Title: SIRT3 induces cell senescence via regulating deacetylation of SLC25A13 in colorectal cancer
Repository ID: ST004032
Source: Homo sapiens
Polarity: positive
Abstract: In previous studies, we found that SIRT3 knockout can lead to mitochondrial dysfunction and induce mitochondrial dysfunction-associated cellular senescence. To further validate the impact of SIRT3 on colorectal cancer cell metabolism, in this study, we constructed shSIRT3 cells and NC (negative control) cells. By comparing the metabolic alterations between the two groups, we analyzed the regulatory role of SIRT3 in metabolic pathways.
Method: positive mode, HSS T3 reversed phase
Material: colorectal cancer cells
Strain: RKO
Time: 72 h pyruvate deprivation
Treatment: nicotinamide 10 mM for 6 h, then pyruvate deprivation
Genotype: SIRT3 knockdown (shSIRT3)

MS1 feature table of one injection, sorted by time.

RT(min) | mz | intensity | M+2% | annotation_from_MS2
13.48 | 111.0201 | 4.7e8 | 5 |
13.48 | 112.0177 | 1.9e8 | - |
13.48 | 139.9873 | 1.7e8 | 38 |
13.48 | 131.5330 | 1.0e8 | - |
13.48 | 109.5215 | 8.5e7 | - |
13.48 | 102.0339 | 8.5e7 | - |
13.48 | 480.3063 | 7.9e7 | 4 | LPE 18:1, C23H46NO7P [M+H]+
13.48 | 184.9847 | 7.5e7 | - |
13.48 | 181.0136 | 6.1e7 | 37 |
13.48 | 132.5307 | 4.4e7 | - |
13.48 | 207.0166 | 4.2e7 | 41 |
13.48 | 111.5217 | 4.1e7 | - |
13.48 | 167.0120 | 2.7e7 | - |
13.48 | 181.9874 | 2.5e7 | - |
13.48 | 122.5468 | 2.3e7 | - |
13.48 | 223.9872 | 1.8e7 | - |
13.48 | 153.9926 | 1.5e7 | - |
13.48 | 98.0137 | 1.5e7 | - |
13.48 | 112.5194 | 1.4e7 | - |
13.48 | 90.5260 | 1.4e7 | - |
13.48 | 289.1295 | 1.4e7 | - |
13.48 | 91.5047 | 1.3e7 | - |
13.48 | 111.5188 | 1.2e7 | - |
13.48 | 438.2956 | 1.2e7 | - |
13.48 | 99.5123 | 1.1e7 | - |
13.48 | 132.0347 | 1.1e7 | - |
13.48 | 195.9926 | 9.1e6 | - |
13.48 | 143.9803 | 8.8e6 | - |
13.48 | 81.5208 | 8.6e6 | - |
13.48 | 110.0231 | 7.9e6 | - |
13.48 | 89.0084 | 7.7e6 | - |
13.48 | 114.0163 | 7.4e6 | - |
13.48 | 112.5178 | 6.3e6 | - |
13.48 | 125.9858 | 6.2e6 | - |
13.48 | 280.1432 | 6.1e6 | - |
13.48 | 102.5355 | 5.9e6 | - |
13.48 | 454.2905 | 5.7e6 | - |
13.48 | 98.9611 | 5.6e6 | - |
13.48 | 133.5295 | 5.6e6 | - |
13.48 | 137.9978 | 5.4e6 | - |
13.50 | 83.0607 | 3.4e7 | - |
13.50 | 84.0810 | 2.5e7 | - | C5H10N+
13.50 | 120.0252 | 2.3e7 | - |
13.50 | 205.0162 | 1.9e7 | - |
13.50 | 165.9822 | 1.3e7 | 8 |
13.50 | 158.9854 | 1.2e7 | - |
13.50 | 121.0229 | 8.4e6 | - |
13.50 | 130.5212 | 8.1e6 | - |
13.50 | 267.6160 | 6.9e6 | - |
13.50 | 288.1292 | 6.7e6 | - |
13.51 | 89.5069 | 3.1e7 | - |
13.52 | 154.9895 | 1.5e8 | 21 |
13.52 | 138.9947 | 1.4e7 | - |
13.52 | 130.5328 | 8.5e6 | - |
13.52 | 224.0106 | 6.8e6 | - |
13.54 | 110.0199 | 3.3e8 | - |
13.54 | 182.9844 | 7.0e7 | - |
13.54 | 109.0223 | 2.2e7 | - |
13.54 | 196.0159 | 1.7e7 | - |
13.54 | 169.9765 | 1.4e7 | - |
13.54 | 130.0494 | 8.8e6 | - |
13.55 | 98.5121 | 6.3e7 | - |
13.55 | 110.5215 | 2.8e7 | - |
13.55 | 152.9942 | 1.1e7 | - |
13.55 | 141.9579 | 7.3e6 | - |
13.62 | 113.9634 | 2.9e7 | - |
13.83 | 282.9089 | 2.0e7 | - |
13.92 | 83.0607 | 2.0e7 | - |
13.92 | 169.9765 | 1.4e7 | - |
13.93 | 199.9869 | 1.4e7 | - |
13.96 | 84.0810 | 1.7e7 | - | C5H10N+
13.96 | 84.0446 | 5.9e6 | - |
14.04 | 84.0447 | 6.1e6 | - |
14.05 | 171.9921 | 1.4e7 | - |
14.07 | 84.0811 | 1.6e7 | - |
14.10 | 84.0810 | 1.9e7 | - |
14.19 | 84.0810 | 2.2e7 | - |
14.43 | 84.0810 | 2.7e7 | - |
14.59 | 84.0810 | 3.4e7 | - |
14.61 | 130.0494 | 7.3e6 | - |
